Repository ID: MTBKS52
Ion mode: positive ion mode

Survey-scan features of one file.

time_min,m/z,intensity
7.49,131.968,4.2e0
7.49,155.990,2.0e0
7.50,113.022,7.1e0
7.50,102.094,5.1e0
7.51,166.136,5.1e0
7.52,110.020,2.8e1
7.52,149.961,6.1e0
7.52,125.089,3.0e0
7.52,148.974,3.0e0
7.53,147.054,4.1e0
7.53,296.240,1.8e1
7.53,241.888,1.0e1
7.54,385.174,3.3e1
7.54,169.978,1.4e1
7.54,143.966,1.2e1
7.54,255.071,8.1e0
7.54,175.072,5.1e0
7.54,165.987,5.1e0
7.54,101.507,4.5e0
7.54,615.322,4.1e0
7.55,353.229,3.2e1
7.55,171.102,8.1e0
7.55,124.961,3.0e0
7.55,611.271,2.0e0
7.56,114.977,1.1e1
7.57,348.268,5.9e0
7.57,259.209,5.1e0
7.57,217.107,3.0e0
7.58,149.138,1.9e1
7.58,158.011,1.6e1
7.59,111.523,1.1e1
7.59,117.961,1.0e1
7.59,133.106,7.1e0
7.60,111.986,1.8e1
7.60,195.932,4.1e0
7.60,101.073,4.1e0
7.61,112.018,3.5e1
7.61,100.018,8.1e0
7.62,387.171,2.0e1
7.62,366.993,6.1e0
7.62,243.881,4.5e0
7.62,114.021,3.0e0
7.63,171.993,1.2e1
7.64,599.328,3.6e1
7.64,353.238,2.7e1
7.64,119.087,1.5e1
7.64,184.988,1.7e1
7.64,135.117,1.2e1
7.64,121.106,1.1e1
7.65,105.070,1.3e1
7.66,277.095,8.1e0
7.66,274.078,7.1e0
7.66,107.086,6.1e0
7.66,109.099,5.1e0
7.67,115.968,1.9e1
7.67,135.123,1.5e1
7.67,113.093,5.3e0
7.67,181.148,5.1e0
7.68,139.991,1.6e1
7.68,102.092,5.1e0
7.69,111.520,9.8e0
7.69,198.165,9.1e0
7.69,102.035,5.1e0
7.69,147.129,3.0e0
7.70,241.885,1.2e1
7.70,158.002,1.5e1
7.70,130.010,1.4e1
7.71,268.083,1.6e1
7.71,182.979,1.3e1
7.73,102.015,6.1e0
7.73,160.965,4.1e0
7.73,167.157,4.1e0
7.74,158.006,1.7e1
7.75,126.961,1.2e1
7.75,111.987,2.5e1
7.75,156.967,1.3e1
7.76,237.149,6.1e0
7.76,109.103,5.1e0
7.77,112.962,1.4e1
7.78,309.108,8.9e0
7.78,119.085,6.1e0
7.78,139.029,2.0e0
7.80,102.088,3.0e0
7.80,1461.686,2.0e0
7.81,201.004,9.1e0
7.81,113.017,6.1e0
7.81,143.960,1.0e1
7.81,199.993,7.1e0
7.81,131.973,6.1e0
7.81,142.960,4.1e0
7.81,102.128,3.0e0
7.82,100.013,6.1e0
7.84,241.890,2.0e1
7.84,139.988,1.6e1
7.84,171.998,1.5e1
7.84,149.026,6.5e0
7.86,182.984,1.7e1
7.86,112.968,1.5e1
7.86,117.938,1.1e1
7.86,102.026,9.1e0
7.86,236.947,8.2e0
7.86,623.294,3.0e0
7.87,169.984,1.9e1
7.87,625.236,2.0e0
7.88,110.019,3.1e1
7.88,257.232,1.6e1
7.88,608.328,5.1e0
7.88,116.975,4.1e0
7.88,128.027,2.0e0
7.89,513.281,1.0e1
7.89,682.272,7.3e0
7.89,102.037,7.1e0
7.89,126.965,6.1e0
7.89,125.974,6.1e0
7.91,639.256,3.0e1
7.91,111.985,2.3e1
7.91,110.975,3.0e0
7.91,236.177,2.0e0
7.92,111.520,1.0e1
7.92,697.271,2.0e0
7.93,114.972,1.2e1
7.93,112.523,9.1e0
7.93,156.964,9.1e0
7.93,101.512,4.1e0
7.93,109.522,3.0e0
7.94,608.313,7.2e0
7.94,110.520,4.1e0
7.95,171.994,1.5e1
7.96,117.941,7.1e0
7.96,637.249,6.1e0
7.96,114.018,4.1e0
7.97,127.970,4.1e0
7.98,568.335,1.7e1
7.99,158.009,2.4e1
7.99,184.986,1.3e1
7.99,146.976,4.1e0
7.99,111.359,2.0e0
8.00,638.251,3.1e1
8.00,110.021,2.7e1
8.00,101.070,3.0e0
8.01,111.985,3.1e1
8.01,130.008,1.2e1
8.02,176.979,6.7e0
8.02,485.288,6.1e0
8.03,169.984,1.7e1
8.03,111.523,1.6e1
8.04,145.936,1.4e1
8.04,147.967,5.1e0
8.04,109.021,3.0e0
8.05,114.971,1.4e1
8.05,125.966,4.9e0
8.05,114.070,2.0e0
8.07,139.994,2.1e1
8.07,487.261,3.0e0
8.08,159.967,1.5e1
8.08,568.320,7.1e0
8.08,100.010,4.9e0
8.08,144.987,4.1e0
8.08,137.998,6.1e0
8.08,110.525,5.1e0
8.09,158.006,1.5e1
8.09,102.119,2.0e0
8.10,122.968,2.0e0
8.11,112.958,1.5e1
8.11,149.022,8.1e0
8.12,241.890,1.8e1
8.12,114.976,1.0e1
8.13,602.352,2.0e0
8.13,130.008,1.1e1
8.13,101.009,4.1e0
8.15,101.062,3.0e0
8.16,158.002,1.5e1
8.17,114.972,1.3e1
8.18,131.964,5.1e0
8.19,111.985,2.6e1
8.19,112.525,6.1e0
8.19,143.045,4.1e0
8.20,143.965,1.3e1
8.22,112.963,1.9e1
8.22,201.013,5.1e0
8.23,145.939,1.9e1
8.23,159.966,1.4e1
8.24,115.967,1.6e1
8.24,165.988,1.2e1
8.24,110.517,5.1e0
8.25,111.522,1.3e1
8.25,113.021,9.1e0
8.25,282.911,3.0e0
8.26,183.983,4.1e0
8.29,158.006,1.6e1
8.29,130.013,1.0e1
8.30,112.986,3.0e0
8.30,126.964,8.1e0
8.32,201.011,1.2e1
8.32,102.094,6.9e0
8.32,274.873,4.1e0
8.32,109.520,2.0e0
8.33,112.519,1.0e1
8.34,175.149,6.7e0
8.35,110.020,3.0e1
